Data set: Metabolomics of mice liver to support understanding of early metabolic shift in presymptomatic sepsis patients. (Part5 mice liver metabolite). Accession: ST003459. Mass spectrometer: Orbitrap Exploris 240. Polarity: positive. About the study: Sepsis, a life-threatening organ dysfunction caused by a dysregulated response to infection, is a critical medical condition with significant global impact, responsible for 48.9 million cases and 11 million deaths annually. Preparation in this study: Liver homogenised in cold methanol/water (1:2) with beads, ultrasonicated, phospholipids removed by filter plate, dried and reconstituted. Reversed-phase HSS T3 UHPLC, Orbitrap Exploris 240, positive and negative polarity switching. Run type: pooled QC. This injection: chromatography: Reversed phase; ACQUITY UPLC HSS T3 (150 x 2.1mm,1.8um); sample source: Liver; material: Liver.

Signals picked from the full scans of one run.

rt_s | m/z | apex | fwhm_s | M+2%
322 | 388.667 | 1.6e5 | 3 | -
323 | 303.145 | 6.7e5 | 3 | -
323 | 373.219 | 4.5e5 | 3 | -
323 | 276.180 | 4.0e5 | 3 | -
323 | 136.062 | 2.9e5 | 3 | -
323 | 250.144 | 2.5e5 | 7 | -
323 | 416.262 | 1.8e5 | 5 | -
323 | 421.193 | 1.5e5 | 3 | -
323 | 368.549 | 1.2e5 | 3 | -
323 | 332.182 | 1.2e5 | 3 | -
323 | 294.181 | 9.8e5 | 3 | -
323 | 332.170 | 7.5e5 | 3 | -
323 | 509.271 | 4.0e5 | 3 | 24
323 | 596.304 | 3.4e5 | 3 | -
323 | 298.655 | 3.3e5 | 3 | -
323 | 150.055 | 2.8e5 | 3 | -
323 | 230.139 | 2.8e5 | 2 | -
323 | 591.655 | 2.1e5 | 3 | -
323 | 403.219 | 2.0e5 | 2 | -
323 | 276.108 | 1.8e5 | 10 | -
323 | 443.993 | 1.4e5 | 3 | -
323 | 354.214 | 1.2e5 | 3 | -
324 | 380.149 | 1.6e5 | 3 | -
324 | 510.939 | 1.3e5 | 3 | -
324 | 459.252 | 1.2e5 | 3 | -
325 | 485.359 | 1.0e6 | 3 | -
325 | 411.745 | 4.3e5 | 3 | -
325 | 359.265 | 2.3e5 | 3 | -
325 | 144.066 | 3.6e5 | 3 | -
325 | 278.117 | 2.4e5 | 3 | -
325 | 84.044 | 2.2e5 | 96 | -
325 | 407.228 | 1.4e5 | 5 | -
326 | 76.039 | 4.6e5 | 3 | -
326 | 146.081 | 3.8e5 | 3 | -
326 | 282.142 | 1.6e5 | 3 | -
327 | 318.202 | 1.3e6 | 3 | -
327 | 147.047 | 1.0e6 | 3 | -
327 | 104.053 | 9.1e5 | 3 | -
327 | 430.225 | 8.0e5 | 4 | -
327 | 494.746 | 6.4e5 | 5 | -
327 | 268.669 | 4.9e5 | 3 | -
327 | 235.111 | 4.2e5 | 3 | -
327 | 241.118 | 3.7e5 | 3 | -
327 | 167.082 | 3.0e5 | 3 | -
327 | 199.144 | 3.0e5 | 3 | -
327 | 298.115 | 2.4e5 | 3 | -
327 | 259.129 | 1.2e5 | 3 | -
328 | 252.109 | 9.2e5 | 4 | -
328 | 443.280 | 2.0e5 | 3 | -
328 | 365.720 | 1.6e5 | 3 | -
328 | 288.203 | 9.0e5 | 3 | -
328 | 451.237 | 6.5e5 | 3 | -
328 | 281.113 | 5.0e5 | 3 | -
328 | 465.293 | 4.6e5 | 3 | -
328 | 551.319 | 4.2e5 | 3 | -
328 | 247.129 | 1.8e5 | 3 | -
328 | 144.138 | 1.2e5 | 3 | -
329 | 501.253 | 1.0e6 | 3 | -
329 | 361.198 | 2.9e5 | 3 | -
329 | 489.778 | 2.6e5 | 3 | -
329 | 265.195 | 2.5e5 | 3 | -
329 | 334.504 | 2.2e5 | 3 | -
329 | 340.198 | 2.0e5 | 3 | -
329 | 326.854 | 1.2e5 | 3 | -
329 | 386.186 | 1.2e5 | 3 | -
330 | 332.170 | 3.8e5 | 3 | -
330 | 239.149 | 2.5e5 | 3 | -
330 | 414.264 | 1.5e5 | 3 | -
330 | 256.175 | 1.5e5 | 4 | -
330 | 267.098 | 8.0e5 | 3 | -
330 | 252.159 | 7.6e5 | 5 | -
330 | 288.192 | 6.3e5 | 3 | -
330 | 432.224 | 3.9e5 | 3 | -
330 | 274.140 | 3.0e5 | 3 | -
330 | 554.782 | 2.8e5 | 3 | -
330 | 304.176 | 2.7e5 | 4 | -
330 | 120.044 | 2.7e5 | 3 | -
330 | 310.140 | 2.2e5 | 3 | -
330 | 133.061 | 2.2e5 | 3 | -
330 | 289.079 | 1.3e5 | 3 | -
330 | 439.241 | 1.2e5 | 3 | -
331 | 157.110 | 1.1e6 | 3 | -
331 | 274.061 | 9.6e5 | 3 | 12
331 | 484.756 | 9.2e5 | 3 | -
331 | 215.139 | 6.0e5 | 7 | -
331 | 401.185 | 5.8e5 | 3 | -
331 | 156.104 | 5.3e5 | 3 | -
331 | 219.134 | 5.2e5 | 3 | -
331 | 664.172 | 5.2e5 | 3 | -
331 | 137.087 | 4.3e5 | 3 | -
331 | 138.093 | 3.0e5 | 2 | -
331 | 303.166 | 2.6e5 | 3 | -
331 | 667.334 | 2.5e5 | 3 | -
331 | 175.134 | 2.5e5 | 3 | -
331 | 459.256 | 2.4e5 | 3 | -
331 | 387.271 | 1.8e5 | 3 | -
331 | 575.316 | 1.8e5 | 2 | -
331 | 109.092 | 1.7e5 | 3 | -
331 | 325.148 | 1.6e5 | 3 | -
331 | 354.115 | 1.5e5 | 3 | -
331 | 543.798 | 1.4e5 | 3 | -
331 | 542.845 | 1.4e5 | 3 | -
331 | 279.137 | 1.2e5 | 4 | -
332 | 117.959 | 7.1e5 | 5 | -
332 | 265.079 | 6.7e5 | 3 | -
332 | 231.134 | 4.8e5 | 3 | -
332 | 502.262 | 4.8e5 | 3 | -
332 | 126.118 | 4.2e5 | 3 | -
332 | 570.372 | 1.7e5 | 3 | -
332 | 104.053 | 8.6e5 | 3 | -
332 | 360.214 | 7.0e5 | 3 | -
332 | 276.155 | 5.9e5 | 3 | -
332 | 298.137 | 3.5e5 | 3 | -
332 | 187.108 | 3.1e5 | 3 | -
332 | 529.832 | 2.8e5 | 3 | -
332 | 567.877 | 1.5e5 | 3 | -
332 | 302.160 | 1.4e5 | 2 | -
332 | 385.209 | 1.2e5 | 3 | -
333 | 251.106 | 6.7e5 | 3 | -
333 | 667.842 | 3.3e5 | 5 | -
333 | 209.102 | 2.9e5 | 4 | -
333 | 280.669 | 2.7e5 | 3 | -
333 | 606.328 | 2.3e5 | 4 | -
333 | 100.076 | 2.1e5 | 32 | -
333 | 389.252 | 1.7e5 | 3 | -
333 | 710.849 | 1.5e5 | 3 | -
334 | 373.281 | 1.3e6 | 3 | -
334 | 233.150 | 1.2e6 | 3 | -
334 | 307.708 | 9.8e5 | 3 | -
334 | 171.113 | 3.4e5 | 3 | -
334 | 246.145 | 2.6e5 | 4 | -
334 | 208.133 | 2.0e5 | 6 | -
334 | 134.081 | 1.9e5 | 3 | -
334 | 157.097 | 1.6e5 | 3 | -
334 | 474.303 | 1.6e5 | 3 | -
334 | 395.229 | 1.5e5 | 3 | -
334 | 418.265 | 1.2e5 | 3 | -
334 | 407.209 | 1.2e5 | 3 | -
334 | 149.060 | 1.1e6 | 3 | -
334 | 266.011 | 8.0e5 | 3 | 8
334 | 131.049 | 7.4e5 | 3 | -
334 | 369.175 | 7.1e5 | 3 | -
334 | 485.308 | 5.3e5 | 3 | -
334 | 385.085 | 4.5e5 | 3 | -
334 | 550.163 | 4.4e5 | 3 | -
334 | 421.256 | 3.6e5 | 3 | -
334 | 103.054 | 3.5e5 | 3 | -
334 | 487.257 | 3.1e5 | 3 | -
334 | 331.234 | 2.7e5 | 3 | -
334 | 542.275 | 2.6e5 | 3 | -
334 | 375.224 | 1.9e5 | 2 | -
334 | 352.214 | 1.9e5 | 3 | -
334 | 317.182 | 1.7e5 | 3 | -
334 | 650.398 | 1.4e5 | 3 | -
334 | 167.083 | 1.4e5 | 3 | -
334 | 405.228 | 1.4e5 | 3 | -
334 | 107.049 | 1.3e5 | 3 | -
334 | 577.308 | 1.3e5 | 3 | -
335 | 349.154 | 3.9e5 | 3 | -
335 | 437.214 | 3.6e5 | 3 | -
335 | 373.256 | 3.5e5 | 3 | -
335 | 247.111 | 1.8e5 | 5 | -
336 | 418.753 | 1.4e6 | 3 | -
336 | 384.772 | 2.4e5 | 3 | -
336 | 150.058 | 2.2e5 | 3 | -
336 | 271.109 | 2.0e5 | 3 | -
336 | 381.177 | 1.3e5 | 3 | -
336 | 643.391 | 6.4e5 | 3 | -
336 | 429.263 | 4.5e5 | 3 | -
336 | 508.261 | 3.0e5 | 3 | -
336 | 300.217 | 2.2e5 | 2 | -
336 | 417.246 | 1.7e5 | 4 | -
336 | 555.307 | 1.7e5 | 3 | -
336 | 204.087 | 1.5e5 | 3 | -
337 | 213.160 | 5.1e5 | 3 | -
337 | 310.174 | 2.6e5 | 3 | -
337 | 568.297 | 1.9e5 | 3 | -
337 | 281.107 | 1.5e5 | 3 | -
337 | 542.330 | 1.4e5 | 3 | -
337 | 360.166 | 1.2e5 | 3 | -
338 | 260.160 | 1.0e6 | 3 | -
338 | 328.094 | 6.5e5 | 3 | -
338 | 311.687 | 4.3e5 | 3 | -
338 | 338.859 | 3.4e5 | 3 | -
338 | 357.866 | 3.0e5 | 3 | -
338 | 631.792 | 2.7e5 | 3 | -
338 | 282.142 | 2.5e5 | 3 | -
338 | 409.245 | 2.3e5 | 3 | -
338 | 359.104 | 2.2e5 | 3 | -
338 | 242.150 | 2.1e5 | 3 | -
338 | 222.149 | 1.9e5 | 4 | -
338 | 416.262 | 1.6e5 | 3 | -
338 | 507.785 | 1.5e5 | 3 | -
338 | 570.325 | 1.2e6 | 3 | -
338 | 485.359 | 1.0e6 | 3 | -
338 | 476.271 | 7.5e5 | 3 | -
338 | 316.212 | 7.4e5 | 3 | -
338 | 203.139 | 6.8e5 | 3 | -
338 | 376.263 | 5.6e5 | 3 | -
338 | 522.304 | 5.4e5 | 3 | -
338 | 283.129 | 3.3e5 | 3 | -
338 | 530.265 | 3.2e5 | 4 | -
338 | 290.171 | 3.2e5 | 3 | -
338 | 321.099 | 2.2e5 | 3 | -
338 | 261.655 | 2.0e5 | 3 | -
338 | 402.271 | 1.4e5 | 3 | -
338 | 536.296 | 1.2e5 | 3 | -
339 | 275.100 | 1.2e6 | 3 | -
339 | 136.076 | 5.9e5 | 3 | -
339 | 399.266 | 2.5e5 | 3 | -
339 | 418.266 | 1.9e5 | 3 | -
339 | 419.779 | 1.3e5 | 3 | -
340 | 302.196 | 1.1e6 | 3 | -
340 | 117.959 | 6.6e5 | 66 | -
340 | 465.743 | 3.1e5 | 3 | -
340 | 331.234 | 2.6e5 | 3 | -
340 | 332.171 | 7.7e5 | 3 | -
340 | 390.187 | 3.2e5 | 3 | -
340 | 527.339 | 2.3e5 | 3 | -
340 | 325.677 | 1.8e5 | 3 | -
340 | 319.140 | 1.7e5 | 3 | -
340 | 417.246 | 1.5e5 | 3 | -
340 | 153.041 | 1.5e5 | 3 | -
341 | 89.060 | 7.7e5 | 4 | -
341 | 133.086 | 6.4e5 | 4 | -
341 | 382.245 | 3.9e5 | 3 | -
341 | 401.287 | 3.6e5 | 3 | -
341 | 549.781 | 3.5e5 | 3 | -
341 | 217.105 | 3.2e5 | 3 | -
341 | 241.116 | 2.8e5 | 3 | -
341 | 177.112 | 2.6e5 | 3 | -
341 | 359.240 | 2.5e5 | 3 | -
341 | 132.102 | 1.8e5 | 8 | -
341 | 173.128 | 1.4e5 | 3 | -
341 | 201.123 | 1.2e5 | 6 | -
342 | 292.133 | 8.4e5 | 3 | -
342 | 324.155 | 7.2e5 | 3 | -
342 | 377.146 | 7.0e5 | 3 | -
342 | 137.046 | 5.9e5 | 3 | -
342 | 251.077 | 5.6e5 | 3 | -
342 | 444.293 | 4.4e5 | 4 | -
342 | 549.234 | 3.6e5 | 3 | -
342 | 494.261 | 3.3e5 | 3 | -
342 | 273.059 | 2.7e5 | 3 | -
342 | 477.293 | 2.4e5 | 3 | -
342 | 247.129 | 2.1e5 | 3 | -
342 | 346.137 | 2.0e5 | 3 | -
342 | 494.746 | 1.5e5 | 3 | -
342 | 659.024 | 1.2e5 | 3 | -
342 | 252.159 | 4.3e5 | 4 | -
342 | 480.714 | 2.7e5 | 3 | -
342 | 513.303 | 1.7e5 | 3 | -
342 | 468.245 | 1.7e5 | 4 | -
343 | 616.322 | 4.0e5 | 3 | -
343 | 233.150 | 3.9e5 | 3 | -
343 | 382.179 | 3.6e5 | 3 | -
343 | 505.611 | 1.8e5 | 3 | -
344 | 72.081 | 4.0e5 | 4 | -
344 | 225.121 | 3.8e5 | 4 | -
344 | 421.275 | 3.1e5 | 3 | -
344 | 631.409 | 1.8e5 | 3 | -
344 | 546.794 | 1.7e5 | 3 | -
344 | 104.071 | 1.5e5 | 4 | -
344 | 340.198 | 1.2e6 | 3 | -
344 | 522.667 | 6.2e5 | 4 | -
344 | 268.127 | 4.1e5 | 3 | -
344 | 229.118 | 4.1e5 | 4 | -
344 | 331.234 | 3.6e5 | 4 | -
344 | 317.161 | 2.8e5 | 3 | -
344 | 228.134 | 1.6e5 | 3 | -
344 | 315.109 | 1.2e5 | 4 | -
344 | 421.256 | 1.2e5 | 3 | -
345 | 384.772 | 1.3e6 | 3 | -
345 | 413.607 | 9.1e5 | 3 | -
345 | 460.217 | 5.0e5 | 3 | -
345 | 357.747 | 4.9e5 | 3 | -
345 | 619.907 | 4.1e5 | 3 | -
345 | 373.281 | 3.9e5 | 4 | -
345 | 256.850 | 3.4e5 | 3 | -
345 | 300.202 | 2.7e5 | 3 | -
345 | 286.176 | 2.4e5 | 3 | -
345 | 574.311 | 2.0e5 | 3 | -
345 | 345.250 | 1.7e5 | 3 | -
345 | 283.175 | 1.5e5 | 3 | -
345 | 615.283 | 1.4e5 | 3 | -
346 | 369.219 | 5.5e5 | 3 | -
346 | 365.182 | 3.9e5 | 3 | -
346 | 494.264 | 3.1e5 | 3 | -
346 | 505.256 | 2.0e5 | 3 | -
346 | 558.325 | 1.5e5 | 3 | -
346 | 162.076 | 1.4e5 | 3 | -
347 | 261.145 | 1.3e6 | 3 | -
347 | 281.150 | 8.2e5 | 3 | 5
347 | 664.786 | 4.5e5 | 4 | -
347 | 273.174 | 3.8e5 | 3 | -
347 | 283.104 | 2.8e5 | 3 | -
347 | 279.134 | 2.6e5 | 5 | -
347 | 545.341 | 2.6e5 | 3 | -
347 | 359.240 | 1.9e5 | 3 | -
347 | 459.292 | 1.7e5 | 3 | -
347 | 242.150 | 1.1e6 | 3 | -
347 | 302.160 | 8.3e5 | 3 | -
347 | 423.224 | 4.6e5 | 3 | -
347 | 360.213 | 4.5e5 | 3 | -
347 | 446.272 | 3.9e5 | 3 | -
347 | 595.352 | 3.6e5 | 3 | -
347 | 401.287 | 2.8e5 | 3 | -
347 | 473.308 | 2.6e5 | 3 | -
347 | 592.953 | 1.3e5 | 3 | -
347 | 393.225 | 1.2e5 | 3 | -
348 | 240.079 | 1.3e6 | 3 | 28
348 | 202.107 | 1.2e6 | 3 | -
348 | 243.134 | 1.2e6 | 3 | -
348 | 90.055 | 7.6e5 | 3 | -
348 | 282.142 | 4.2e5 | 5 | -
348 | 184.097 | 4.1e5 | 3 | -
348 | 258.074 | 4.1e5 | 3 | -
348 | 415.737 | 3.1e5 | 3 | -
348 | 259.105 | 2.4e5 | 3 | -
348 | 352.187 | 1.9e5 | 3 | -
348 | 591.299 | 1.4e5 | 3 | -
348 | 598.308 | 1.3e5 | 3 | -
348 | 221.116 | 1.3e5 | 3 | -
349 | 269.159 | 4.4e5 | 5 | -
349 | 501.754 | 2.2e5 | 5 | -
349 | 517.275 | 2.1e5 | 3 | -
349 | 384.115 | 1.8e5 | 3 | -
349 | 382.197 | 1.8e5 | 3 | -
349 | 331.198 | 1.6e5 | 3 | -
349 | 333.156 | 1.5e5 | 3 | -
349 | 249.127 | 1.2e6 | 3 | -
349 | 179.070 | 1.1e6 | 3 | -
349 | 136.076 | 3.6e5 | 3 | -
349 | 206.139 | 3.2e5 | 5 | -
349 | 218.079 | 3.1e5 | 3 | -
349 | 429.725 | 2.1e5 | 3 | -
349 | 137.060 | 1.8e5 | 3 | -
349 | 350.174 | 1.4e5 | 2 | -
350 | 265.122 | 6.4e5 | 3 | -
350 | 221.170 | 4.6e5 | 3 | -
350 | 297.145 | 2.1e5 | 3 | -
350 | 288.192 | 2.1e5 | 5 | -
350 | 340.150 | 2.1e5 | 3 | -
350 | 362.132 | 2.0e5 | 2 | -
350 | 475.769 | 1.3e5 | 3 | -
350 | 234.177 | 1.3e5 | 3 | -
351 | 189.123 | 9.9e5 | 3 | -
351 | 247.129 | 5.7e5 | 3 | -
351 | 458.309 | 5.6e5 | 3 | -
351 | 254.094 | 5.0e5 | 3 | -
351 | 143.118 | 3.0e5 | 3 | -
351 | 659.373 | 2.3e5 | 3 | -
351 | 396.209 | 2.2e5 | 3 | -
351 | 652.855 | 1.6e5 | 4 | -
351 | 653.106 | 1.5e5 | 3 | -
351 | 468.730 | 1.4e5 | 3 | -
351 | 211.105 | 1.3e5 | 3 | -
351 | 477.235 | 8.1e5 | 4 | -
351 | 523.257 | 7.7e5 | 3 | -
351 | 425.214 | 6.8e5 | 3 | -
351 | 501.314 | 5.9e5 | 3 | -
351 | 120.081 | 5.4e5 | 6 | -
351 | 300.155 | 2.2e5 | 3 | -
351 | 572.259 | 1.8e5 | 3 | -
351 | 409.748 | 1.7e5 | 3 | -
351 | 373.256 | 1.7e5 | 5 | -
351 | 382.245 | 1.7e5 | 3 | -
351 | 245.090 | 1.6e5 | 3 | -
351 | 320.164 | 1.5e5 | 3 | -
351 | 593.809 | 1.3e5 | 3 | -
351 | 471.256 | 1.2e5 | 3 | -
352 | 225.121 | 1.1e6 | 3 | -
352 | 373.244 | 9.7e5 | 3 | -
352 | 157.134 | 4.9e5 | 3 | -
352 | 185.128 | 2.6e5 | 3 | -
352 | 274.176 | 2.3e5 | 3 | -
352 | 437.286 | 2.2e5 | 3 | -
352 | 104.071 | 2.1e5 | 3 | -
352 | 423.235 | 2.0e5 | 3 | -
352 | 490.935 | 1.7e5 | 3 | -
352 | 395.226 | 1.5e5 | 3 | -
352 | 296.158 | 1.3e5 | 3 | -
353 | 401.287 | 3.2e5 | 4 | -
353 | 536.840 | 1.4e5 | 3 | -
353 | 290.171 | 1.3e6 | 3 | -
353 | 312.153 | 1.0e6 | 3 | -
353 | 255.131 | 7.5e5 | 3 | -
353 | 256.850 | 6.3e5 | 3 | -
353 | 300.217 | 4.3e5 | 3 | -
353 | 306.145 | 3.5e5 | 3 | -
353 | 418.279 | 3.2e5 | 2 | -
353 | 215.139 | 2.6e5 | 3 | -
353 | 201.123 | 1.9e5 | 4 | -
353 | 567.009 | 1.7e5 | 3 | -
353 | 502.298 | 1.6e5 | 3 | -
353 | 252.109 | 1.6e5 | 5 | -
353 | 187.144 | 1.5e5 | 3 | -
353 | 508.255 | 1.2e5 | 3 | -
353 | 361.185 | 1.2e5 | 3 | -
354 | 444.223 | 3.4e5 | 3 | -
